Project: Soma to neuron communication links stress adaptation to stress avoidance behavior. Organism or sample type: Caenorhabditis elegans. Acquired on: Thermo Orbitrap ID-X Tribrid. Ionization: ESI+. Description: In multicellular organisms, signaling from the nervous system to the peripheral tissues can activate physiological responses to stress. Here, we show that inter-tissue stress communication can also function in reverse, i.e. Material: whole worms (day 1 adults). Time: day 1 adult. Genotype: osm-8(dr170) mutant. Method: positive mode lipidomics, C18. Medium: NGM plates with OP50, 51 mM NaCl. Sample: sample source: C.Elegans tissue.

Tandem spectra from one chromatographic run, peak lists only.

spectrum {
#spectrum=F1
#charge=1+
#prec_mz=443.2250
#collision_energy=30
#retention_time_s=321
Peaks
[59.060, 999],
[88.112, 773],
[122.962, 755]
}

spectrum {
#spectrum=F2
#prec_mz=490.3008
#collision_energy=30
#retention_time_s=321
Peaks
[88.112, 999],
[100.112, 392],
[118.089, 316],
[123.081, 343],
[136.839, 359],
[221.933, 311]
}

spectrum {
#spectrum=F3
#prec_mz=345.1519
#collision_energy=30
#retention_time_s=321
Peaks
[59.060, 999],
[103.286, 716],
[175.556, 761],
[282.801, 725],
[334.012, 677]
}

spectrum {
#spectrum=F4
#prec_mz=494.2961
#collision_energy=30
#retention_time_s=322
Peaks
[59.061, 987],
[88.112, 918],
[102.128, 999],
[296.132, 846],
[373.396, 763]
}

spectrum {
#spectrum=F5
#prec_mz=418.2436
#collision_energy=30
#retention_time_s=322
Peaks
[74.096, 389],
[88.112, 999],
[99.044, 388],
[103.107, 322],
[113.059, 289],
[384.754, 305]
}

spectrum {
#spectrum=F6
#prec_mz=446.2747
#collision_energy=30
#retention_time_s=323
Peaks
[64.380, 232],
[82.205, 225],
[88.112, 999],
[102.128, 319],
[116.779, 267],
[129.718, 268],
[183.594, 236]
}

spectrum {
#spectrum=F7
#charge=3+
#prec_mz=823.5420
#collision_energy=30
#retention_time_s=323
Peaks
[184.073, 769],
[184.169, 307],
[185.077, 83],
[202.106, 130],
[426.272, 73],
[476.319, 110],
[476.820, 116],
[485.287, 73],
[517.360, 92],
[617.907, 120],
[618.410, 72],
[722.814, 119],
[723.149, 104],
[790.180, 97],
[790.511, 72],
[823.545, 999],
[868.566, 75],
[1151.739, 105]
}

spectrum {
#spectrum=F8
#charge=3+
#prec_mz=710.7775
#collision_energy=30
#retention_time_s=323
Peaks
[184.074, 198],
[202.108, 355],
[216.123, 999],
[285.182, 168],
[325.723, 168],
[367.258, 157],
[391.745, 181],
[485.284, 194],
[499.298, 160],
[533.335, 283],
[572.372, 142],
[639.073, 227],
[639.411, 203],
[710.777, 888],
[768.472, 195],
[916.567, 217],
[917.065, 185],
[982.591, 232]
}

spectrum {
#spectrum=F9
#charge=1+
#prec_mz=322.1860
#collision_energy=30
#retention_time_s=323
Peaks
[72.527, 918],
[135.964, 933],
[215.779, 999]
}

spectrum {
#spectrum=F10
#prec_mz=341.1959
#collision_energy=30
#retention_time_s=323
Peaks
[82.083, 807],
[170.079, 999]
}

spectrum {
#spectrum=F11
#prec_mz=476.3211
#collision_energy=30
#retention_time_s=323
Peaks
[53.494, 515],
[88.112, 999],
[123.081, 480],
[150.797, 432],
[157.956, 433]
}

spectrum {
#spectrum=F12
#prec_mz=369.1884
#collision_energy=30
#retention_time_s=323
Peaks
[88.112, 632],
[209.078, 999],
[280.839, 572],
[335.336, 534]
}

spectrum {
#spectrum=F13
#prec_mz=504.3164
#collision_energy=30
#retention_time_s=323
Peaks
[59.061, 294],
[88.112, 999],
[135.997, 218],
[212.259, 212]
}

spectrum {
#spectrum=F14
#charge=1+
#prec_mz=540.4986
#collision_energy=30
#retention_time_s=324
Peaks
[59.060, 358],
[89.060, 738],
[133.086, 511],
[134.828, 257],
[327.201, 318],
[433.662, 257],
[540.504, 999]
}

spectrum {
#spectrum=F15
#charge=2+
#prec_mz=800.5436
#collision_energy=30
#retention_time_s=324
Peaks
[184.073, 999],
[185.077, 59],
[800.533, 52]
}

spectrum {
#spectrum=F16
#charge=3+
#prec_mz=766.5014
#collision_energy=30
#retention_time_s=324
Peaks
[166.159, 177],
[184.073, 999],
[184.170, 401],
[202.107, 470],
[216.123, 719],
[284.184, 151],
[285.181, 276],
[426.272, 150],
[476.316, 172],
[485.284, 241],
[517.357, 154],
[533.332, 207],
[533.834, 166],
[617.907, 167],
[666.765, 166],
[1001.131, 150],
[1002.149, 156],
[1151.722, 171]
}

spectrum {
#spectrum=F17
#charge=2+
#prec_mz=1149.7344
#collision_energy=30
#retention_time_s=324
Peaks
[166.159, 303],
[184.169, 587],
[202.107, 214],
[216.123, 705],
[284.187, 115],
[285.180, 227],
[298.201, 165],
[367.259, 104],
[385.271, 191],
[485.286, 101],
[499.300, 224],
[568.364, 103],
[759.495, 102],
[942.629, 106],
[999.629, 156],
[1149.735, 999],
[1719.086, 117],
[2002.281, 101]
}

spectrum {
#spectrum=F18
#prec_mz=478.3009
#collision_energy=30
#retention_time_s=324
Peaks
[88.112, 999]
}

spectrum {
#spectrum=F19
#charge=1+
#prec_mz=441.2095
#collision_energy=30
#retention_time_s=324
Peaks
[56.066, 726],
[95.097, 717],
[134.819, 726],
[316.074, 690],
[402.392, 999]
}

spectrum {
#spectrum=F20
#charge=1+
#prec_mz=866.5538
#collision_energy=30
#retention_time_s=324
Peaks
[184.073, 999],
[683.480, 54]
}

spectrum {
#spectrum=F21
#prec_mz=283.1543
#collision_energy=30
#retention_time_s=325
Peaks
[64.091, 904],
[66.792, 870],
[74.694, 999]
}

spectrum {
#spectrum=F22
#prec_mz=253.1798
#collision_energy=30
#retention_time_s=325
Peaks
[109.065, 999],
[221.218, 972],
[243.301, 858]
}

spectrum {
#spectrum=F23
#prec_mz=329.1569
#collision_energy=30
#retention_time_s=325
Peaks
[63.944, 758],
[165.933, 781],
[173.216, 893],
[255.123, 959],
[329.156, 999]
}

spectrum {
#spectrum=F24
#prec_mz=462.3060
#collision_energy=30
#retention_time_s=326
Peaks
[51.605, 257],
[59.203, 218],
[60.247, 237],
[61.656, 248],
[88.112, 999],
[311.174, 225],
[311.535, 286]
}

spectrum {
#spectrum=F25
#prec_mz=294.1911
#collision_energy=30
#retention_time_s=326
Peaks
[52.936, 831],
[101.977, 999],
[104.015, 802],
[207.099, 872]
}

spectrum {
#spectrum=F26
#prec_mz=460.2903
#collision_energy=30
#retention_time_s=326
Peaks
[88.112, 490],
[102.128, 452],
[119.085, 999],
[123.117, 603],
[136.849, 320]
}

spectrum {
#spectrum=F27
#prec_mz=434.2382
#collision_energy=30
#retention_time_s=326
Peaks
[54.903, 449],
[59.060, 511],
[88.112, 999],
[113.955, 476],
[149.024, 689],
[290.757, 456],
[399.356, 440]
}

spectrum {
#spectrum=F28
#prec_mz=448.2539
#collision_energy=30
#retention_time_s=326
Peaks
[88.112, 999],
[99.044, 259],
[99.052, 182],
[440.121, 183]
}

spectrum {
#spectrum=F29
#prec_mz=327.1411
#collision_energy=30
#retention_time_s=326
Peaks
[74.832, 907],
[78.158, 723],
[143.684, 819],
[194.265, 806],
[206.521, 999],
[213.638, 902],
[281.399, 865]
}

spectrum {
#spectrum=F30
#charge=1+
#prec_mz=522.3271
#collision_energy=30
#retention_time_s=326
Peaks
[55.507, 563],
[91.171, 529],
[130.857, 551],
[189.765, 504],
[202.572, 607],
[231.008, 544],
[311.294, 999]
}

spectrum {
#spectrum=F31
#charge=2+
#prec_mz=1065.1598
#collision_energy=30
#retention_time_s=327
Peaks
[166.159, 179],
[202.107, 221],
[216.123, 999],
[284.186, 107],
[285.181, 239],
[298.202, 268],
[367.260, 108],
[391.743, 134],
[485.288, 122],
[499.301, 204],
[533.334, 120],
[581.379, 139],
[674.924, 107],
[782.477, 118],
[1065.170, 550],
[1265.772, 112],
[1832.115, 126],
[1833.110, 135]
}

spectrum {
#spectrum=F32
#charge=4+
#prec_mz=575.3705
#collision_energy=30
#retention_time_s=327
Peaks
[202.108, 410],
[216.123, 357],
[263.419, 163],
[284.683, 317],
[334.731, 193],
[391.743, 222],
[393.426, 194],
[406.823, 166],
[407.272, 211],
[415.983, 165],
[485.290, 250],
[522.340, 384],
[530.427, 189],
[549.559, 171],
[575.371, 999],
[718.457, 194],
[1664.859, 159],
[1940.347, 198]
}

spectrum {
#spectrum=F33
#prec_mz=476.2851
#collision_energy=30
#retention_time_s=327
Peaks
[59.061, 678],
[88.112, 883],
[102.128, 999],
[328.748, 492]
}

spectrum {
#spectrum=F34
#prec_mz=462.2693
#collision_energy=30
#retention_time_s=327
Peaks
[54.986, 307],
[59.061, 410],
[88.112, 999],
[102.127, 647],
[429.319, 374]
}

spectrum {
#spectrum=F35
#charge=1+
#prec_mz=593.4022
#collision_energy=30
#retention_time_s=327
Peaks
[65.934, 59],
[88.112, 28],
[184.072, 65],
[230.050, 23],
[481.276, 36],
[488.228, 26],
[593.402, 999]
}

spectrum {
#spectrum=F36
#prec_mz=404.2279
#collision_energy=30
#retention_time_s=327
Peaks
[59.060, 289],
[88.112, 999],
[101.059, 295],
[188.833, 255]
}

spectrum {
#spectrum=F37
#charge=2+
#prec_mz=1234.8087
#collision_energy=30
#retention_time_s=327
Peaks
[184.170, 306],
[225.453, 65],
[285.181, 175],
[385.275, 112],
[555.166, 73],
[741.952, 85],
[920.751, 77],
[1007.497, 75],
[1084.216, 101],
[1234.804, 999],
[1421.391, 99]
}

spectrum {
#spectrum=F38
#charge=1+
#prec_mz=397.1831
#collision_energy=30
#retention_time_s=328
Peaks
[51.040, 805],
[79.857, 897],
[80.249, 999],
[120.275, 871],
[137.796, 873],
[138.792, 926],
[350.838, 830]
}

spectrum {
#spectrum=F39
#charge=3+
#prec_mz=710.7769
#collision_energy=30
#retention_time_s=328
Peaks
[202.107, 358],
[216.123, 999],
[284.186, 185],
[284.683, 160],
[285.182, 233],
[298.200, 215],
[325.723, 222],
[391.743, 142],
[426.271, 184],
[432.784, 148],
[485.287, 242],
[533.333, 347],
[533.834, 177],
[639.071, 232],
[639.404, 256],
[710.777, 797],
[917.063, 183],
[982.585, 232]
}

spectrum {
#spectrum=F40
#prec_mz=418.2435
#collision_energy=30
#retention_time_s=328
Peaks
[74.096, 516],
[88.112, 999],
[102.128, 404],
[160.077, 319],
[165.828, 374],
[364.182, 361]
}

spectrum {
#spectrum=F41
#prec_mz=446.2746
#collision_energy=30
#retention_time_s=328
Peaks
[88.112, 999],
[102.128, 277],
[131.996, 214],
[200.822, 212]
}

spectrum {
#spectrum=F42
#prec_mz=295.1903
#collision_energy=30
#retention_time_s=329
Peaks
[54.690, 574],
[62.769, 522],
[118.775, 538],
[123.081, 999],
[156.286, 549]
}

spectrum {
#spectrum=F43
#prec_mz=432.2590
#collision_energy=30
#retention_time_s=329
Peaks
[51.578, 227],
[77.452, 241],
[88.112, 999],
[159.065, 953],
[279.439, 218],
[355.283, 519],
[411.633, 256]
}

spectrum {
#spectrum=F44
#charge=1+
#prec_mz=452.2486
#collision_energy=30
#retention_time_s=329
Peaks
[80.060, 681],
[89.059, 999],
[97.065, 843],
[133.086, 709],
[196.233, 624],
[239.150, 726]
}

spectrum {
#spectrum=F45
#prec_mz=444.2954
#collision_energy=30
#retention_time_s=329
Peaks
[65.163, 242],
[88.112, 999],
[92.752, 192],
[99.290, 201],
[113.722, 232],
[153.807, 216],
[247.232, 212]
}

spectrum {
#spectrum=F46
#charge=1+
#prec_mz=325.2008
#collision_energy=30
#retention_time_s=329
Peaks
[67.281, 999],
[291.986, 968]
}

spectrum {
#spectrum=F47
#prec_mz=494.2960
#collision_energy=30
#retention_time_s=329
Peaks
[59.061, 726],
[97.065, 682],
[102.128, 999],
[137.123, 509],
[183.838, 634],
[383.166, 565],
[399.337, 596],
[437.688, 664]
}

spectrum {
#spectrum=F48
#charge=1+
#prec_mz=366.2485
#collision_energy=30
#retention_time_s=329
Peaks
[52.996, 999],
[60.140, 891],
[218.080, 930],
[357.051, 971]
}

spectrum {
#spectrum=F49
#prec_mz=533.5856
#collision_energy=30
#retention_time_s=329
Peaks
[59.045, 287],
[59.060, 646],
[84.081, 365],
[88.112, 415],
[123.081, 362],
[123.117, 999],
[202.108, 842],
[216.123, 770],
[284.685, 847],
[285.181, 496],
[425.822, 302]
}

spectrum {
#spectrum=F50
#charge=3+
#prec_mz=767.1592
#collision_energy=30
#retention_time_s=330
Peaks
[184.073, 999],
[184.168, 241],
[202.107, 245],
[216.124, 236],
[285.182, 176],
[432.780, 126],
[467.312, 118],
[476.317, 215],
[533.334, 195],
[617.908, 143],
[628.427, 122],
[635.841, 106],
[695.782, 147],
[696.120, 171],
[767.157, 826],
[798.836, 107],
[1151.748, 121],
[1699.633, 111]
}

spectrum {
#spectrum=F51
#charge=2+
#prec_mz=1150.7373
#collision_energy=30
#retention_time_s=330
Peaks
[166.159, 152],
[184.170, 175],
[202.109, 127],
[216.123, 201],
[285.184, 275],
[298.203, 156],
[858.055, 148],
[1126.369, 120],
[1150.737, 999],
[1335.795, 128]
}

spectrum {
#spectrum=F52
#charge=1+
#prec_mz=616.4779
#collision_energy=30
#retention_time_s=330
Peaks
[135.621, 939],
[149.538, 787],
[171.092, 999],
[206.759, 849]
}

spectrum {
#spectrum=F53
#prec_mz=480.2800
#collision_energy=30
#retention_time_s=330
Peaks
[88.112, 999],
[97.065, 235],
[123.081, 229],
[234.039, 204]
}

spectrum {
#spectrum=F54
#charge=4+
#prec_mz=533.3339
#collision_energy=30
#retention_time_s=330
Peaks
[216.122, 794],
[388.350, 505],
[391.738, 552],
[426.276, 521],
[479.560, 542],
[479.804, 999],
[897.938, 478],
[911.529, 477],
[1722.258, 524],
[2086.433, 508]
}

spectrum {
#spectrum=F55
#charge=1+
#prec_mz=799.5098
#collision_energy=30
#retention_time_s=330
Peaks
[184.073, 999],
[185.077, 125]
}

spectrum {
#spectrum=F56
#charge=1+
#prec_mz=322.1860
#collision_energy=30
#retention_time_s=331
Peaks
[55.510, 764],
[99.044, 999],
[102.421, 726],
[111.080, 820],
[118.462, 740],
[208.791, 834]
}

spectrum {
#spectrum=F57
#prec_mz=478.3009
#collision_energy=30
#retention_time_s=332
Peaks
[59.061, 40],
[88.112, 999]
}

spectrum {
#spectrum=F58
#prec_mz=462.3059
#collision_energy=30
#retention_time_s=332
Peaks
[59.060, 572],
[88.112, 999],
[97.064, 661],
[102.128, 688],
[422.738, 379]
}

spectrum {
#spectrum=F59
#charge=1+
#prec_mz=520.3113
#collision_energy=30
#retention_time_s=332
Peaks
[59.060, 791],
[88.112, 999],
[102.128, 823],
[287.861, 593],
[348.816, 671],
[440.222, 560],
[464.920, 730]
}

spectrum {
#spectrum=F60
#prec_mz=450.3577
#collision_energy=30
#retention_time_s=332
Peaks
[59.060, 616],
[60.081, 999],
[88.112, 992],
[97.065, 315]
}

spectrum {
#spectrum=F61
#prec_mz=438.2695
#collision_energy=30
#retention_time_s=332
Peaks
[125.072, 679],
[149.024, 779],
[156.107, 599],
[159.842, 654],
[239.149, 999],
[318.010, 689],
[349.887, 579]
}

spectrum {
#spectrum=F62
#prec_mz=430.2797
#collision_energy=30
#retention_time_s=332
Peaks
[59.060, 442],
[88.112, 999],
[134.538, 316]
}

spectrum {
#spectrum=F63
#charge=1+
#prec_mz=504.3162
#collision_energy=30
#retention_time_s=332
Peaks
[55.958, 220],
[88.112, 999],
[93.055, 189],
[200.061, 242]
}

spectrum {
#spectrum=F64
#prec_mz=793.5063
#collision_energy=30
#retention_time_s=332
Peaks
[116.970, 56],
[184.073, 999],
[311.840, 57],
[793.504, 469]
}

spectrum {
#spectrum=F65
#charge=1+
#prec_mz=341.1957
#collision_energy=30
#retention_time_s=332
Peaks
[83.420, 851],
[108.050, 780],
[108.834, 970],
[136.490, 999]
}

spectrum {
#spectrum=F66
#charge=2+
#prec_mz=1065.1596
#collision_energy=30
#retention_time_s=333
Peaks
[151.378, 157],
[163.361, 138],
[166.159, 190],
[202.107, 225],
[216.124, 577],
[285.181, 365],
[298.201, 316],
[499.300, 172],
[533.335, 206],
[574.376, 249],
[958.097, 229],
[1065.161, 999]
}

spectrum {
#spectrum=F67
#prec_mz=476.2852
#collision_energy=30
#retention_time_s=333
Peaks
[88.112, 999],
[102.128, 500],
[143.178, 405],
[380.692, 379]
}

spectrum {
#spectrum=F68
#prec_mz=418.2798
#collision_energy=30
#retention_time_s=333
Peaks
[59.060, 568],
[74.097, 422],
[88.112, 999],
[97.065, 500],
[102.127, 399],
[103.935, 468]
}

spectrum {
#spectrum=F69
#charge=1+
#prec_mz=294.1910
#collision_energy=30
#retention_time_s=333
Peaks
[51.239, 910],
[68.378, 881],
[94.907, 871],
[173.345, 999]
}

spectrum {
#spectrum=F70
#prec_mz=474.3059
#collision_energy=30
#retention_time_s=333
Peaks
[59.060, 427],
[88.112, 999],
[107.980, 346],
[123.080, 459],
[125.058, 353],
[131.902, 339],
[154.202, 298]
}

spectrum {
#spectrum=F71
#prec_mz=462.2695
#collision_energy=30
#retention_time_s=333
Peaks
[88.112, 999],
[97.065, 675],
[102.128, 411],
[239.081, 365],
[292.959, 349]
}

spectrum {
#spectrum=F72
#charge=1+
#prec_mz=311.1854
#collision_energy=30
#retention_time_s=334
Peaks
[60.974, 844],
[92.536, 999],
[250.337, 969]
}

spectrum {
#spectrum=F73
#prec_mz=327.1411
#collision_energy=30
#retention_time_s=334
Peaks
[60.298, 958],
[96.615, 891],
[103.517, 959],
[120.039, 999],
[126.488, 968],
[175.898, 920],
[297.635, 958]
}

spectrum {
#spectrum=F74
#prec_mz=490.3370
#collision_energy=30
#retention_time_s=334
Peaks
[55.972, 319],
[59.060, 396],
[88.112, 999],
[100.112, 333],
[402.216, 336]
}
